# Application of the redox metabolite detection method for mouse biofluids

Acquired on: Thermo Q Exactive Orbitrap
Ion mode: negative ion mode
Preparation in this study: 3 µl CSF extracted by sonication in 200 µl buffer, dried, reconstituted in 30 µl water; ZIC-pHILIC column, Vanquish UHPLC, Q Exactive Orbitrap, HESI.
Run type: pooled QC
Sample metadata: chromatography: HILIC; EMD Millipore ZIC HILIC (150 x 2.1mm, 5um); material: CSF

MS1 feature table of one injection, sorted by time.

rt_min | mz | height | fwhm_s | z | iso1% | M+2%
17.67 | 349.993 | 3.9e4 | 3 | - | - | -
17.67 | 593.961 | 3.5e4 | 3 | - | - | -
17.67 | 330.003 | 3.1e4 | 3 | - | - | -
17.67 | 321.002 | 3.0e4 | 3 | - | - | -
17.67 | 393.983 | 3.1e5 | 3 | - | - | -
17.67 | 138.986 | 2.4e5 | 5 | - | - | -
17.67 | 138.020 | 1.9e5 | 26 | - | - | -
17.67 | 275.014 | 1.6e5 | 4 | 1 | 9 | -
17.67 | 350.977 | 1.6e5 | 3 | 1 | 15 | -
17.67 | 98.743 | 7.0e4 | 5 | - | - | -
17.67 | 198.991 | 6.6e4 | 6 | - | - | -
17.67 | 166.055 | 6.3e4 | 36 | - | - | -
17.67 | 275.980 | 4.9e4 | 3 | - | - | -
17.67 | 261.981 | 4.7e4 | 3 | - | - | -
17.67 | 273.977 | 3.7e4 | 3 | - | - | -
17.67 | 610.903 | 3.7e4 | 5 | - | - | -
17.67 | 224.084 | 3.7e4 | 5 | - | - | -
17.67 | 303.975 | 3.6e4 | 3 | - | - | -
17.67 | 494.892 | 3.6e4 | 5 | - | - | -
17.67 | 332.898 | 3.2e4 | 35 | - | - | -
17.67 | 151.982 | 3.2e4 | 5 | - | - | -
17.67 | 294.181 | 2.8e4 | 8 | - | - | -
17.67 | 434.946 | 2.5e4 | 3 | - | - | -
17.67 | 372.958 | 2.3e4 | 5 | - | - | -
17.67 | 418.944 | 2.3e4 | 5 | - | - | -
17.70 | 265.149 | 8.6e4 | 43 | - | - | -
17.70 | 158.910 | 2.9e4 | 24 | - | - | -
17.72 | 406.905 | 1.1e5 | 84 | - | - | -
17.72 | 148.963 | 2.7e4 | 9 | - | - | -
17.72 | 114.020 | 2.3e4 | 27 | - | - | -
17.72 | 135.946 | 2.2e4 | 8 | - | - | -
17.75 | 156.909 | 7.3e4 | 38 | - | - | -
17.75 | 154.088 | 2.7e4 | 17 | - | - | -
17.80 | 194.907 | 6.2e4 | 53 | - | - | -
17.80 | 329.926 | 3.2e4 | 20 | - | - | -
17.82 | 258.922 | 3.5e4 | 17 | - | - | -
17.82 | 88.989 | 2.8e4 | 68 | - | - | -
17.82 | 410.839 | 2.3e4 | 5 | - | - | -
17.85 | 160.911 | 2.7e4 | 18 | - | - | -
17.87 | 135.031 | 2.7e5 | 23 | 1 | 6 | -
17.87 | 128.036 | 1.6e5 | 30 | - | - | -
17.87 | 117.020 | 1.3e5 | 116 | - | - | -
17.87 | 147.031 | 1.1e5 | 89 | - | - | -
17.87 | 80.966 | 1.0e5 | 134 | - | - | -
17.87 | 96.978 | 5.9e4 | 24 | - | - | -
17.87 | 145.015 | 4.6e4 | 33 | - | - | -
17.87 | 168.014 | 3.3e4 | 20 | - | - | -
17.87 | 330.049 | 3.2e4 | 4 | - | - | -
17.90 | 89.025 | 2.2e5 | 62 | - | - | -
17.90 | 365.997 | 2.4e4 | 3 | - | - | -
17.92 | 328.927 | 1.6e5 | 191 | - | - | -
17.92 | 394.947 | 9.0e4 | 6 | - | - | -
17.92 | 394.933 | 5.2e4 | 5 | - | - | -
17.92 | 395.009 | 3.2e4 | 5 | - | - | -
17.95 | 172.971 | 1.3e5 | 183 | - | - | -
17.97 | 135.031 | 2.6e5 | 12 | - | - | -
17.97 | 165.042 | 2.5e5 | 74 | - | - | -
17.97 | 394.989 | 7.1e4 | 11 | - | - | -
17.97 | 790.946 | 4.7e4 | 9 | - | - | -
17.97 | 168.962 | 2.9e4 | 23 | - | - | -
17.97 | 234.159 | 2.7e4 | 3 | - | - | -
18.00 | 187.099 | 3.3e4 | 45 | - | - | -
18.00 | 183.104 | 3.0e4 | 45 | - | - | -
18.05 | 148.963 | 2.5e4 | 12 | - | - | -
18.05 | 224.084 | 2.3e4 | 8 | - | - | -
18.07 | 354.881 | 5.3e4 | 154 | - | - | -
18.07 | 127.041 | 2.2e4 | 18 | - | - | -
18.10 | 156.944 | 1.5e5 | 50 | - | - | -
18.10 | 157.052 | 2.3e4 | 63 | - | - | -
18.12 | 121.030 | 2.6e5 | 45 | - | - | -
18.12 | 101.061 | 1.4e5 | 75 | - | - | -
18.12 | 118.042 | 7.2e4 | 301 | - | - | -
18.12 | 96.978 | 5.8e4 | 15 | - | - | -
18.15 | 220.148 | 3.9e4 | 9 | - | - | -
18.15 | 316.895 | 3.3e4 | 8 | - | - | -
18.15 | 185.119 | 3.1e4 | 53 | - | - | -
18.15 | 149.098 | 2.5e4 | 51 | - | - | -
18.15 | 112.041 | 2.4e4 | 80 | - | - | -
18.17 | 456.943 | 5.3e4 | 8 | - | - | -
18.17 | 138.987 | 1.2e5 | 6 | - | - | -
18.17 | 417.953 | 5.2e4 | 9 | - | - | -
18.17 | 494.893 | 3.9e4 | 12 | - | - | -
18.17 | 111.046 | 2.5e4 | 27 | - | - | -
18.17 | 83.014 | 2.3e4 | 12 | - | - | -
18.20 | 229.988 | 3.1e5 | 3 | - | - | -
18.20 | 276.989 | 2.9e5 | 3 | - | - | -
18.20 | 321.987 | 2.4e5 | 3 | 1 | 14 | -
18.20 | 275.015 | 1.9e5 | 5 | - | - | -
18.20 | 110.992 | 1.8e5 | 5 | - | - | -
18.20 | 362.996 | 1.7e5 | 5 | 1 | 18 | -
18.20 | 350.978 | 1.6e5 | 5 | 1 | 16 | -
18.20 | 277.998 | 1.5e5 | 4 | - | - | -
18.20 | 98.744 | 1.1e5 | 6 | - | - | -
18.20 | 373.994 | 9.0e4 | 3 | - | - | -
18.20 | 365.978 | 8.5e4 | 6 | - | - | -
18.20 | 398.959 | 7.6e4 | 6 | - | - | -
18.20 | 275.981 | 7.2e4 | 4 | - | - | -
18.20 | 303.977 | 6.7e4 | 6 | - | - | -
18.20 | 151.982 | 6.4e4 | 5 | - | - | -
18.20 | 122.992 | 5.9e4 | 6 | - | - | -
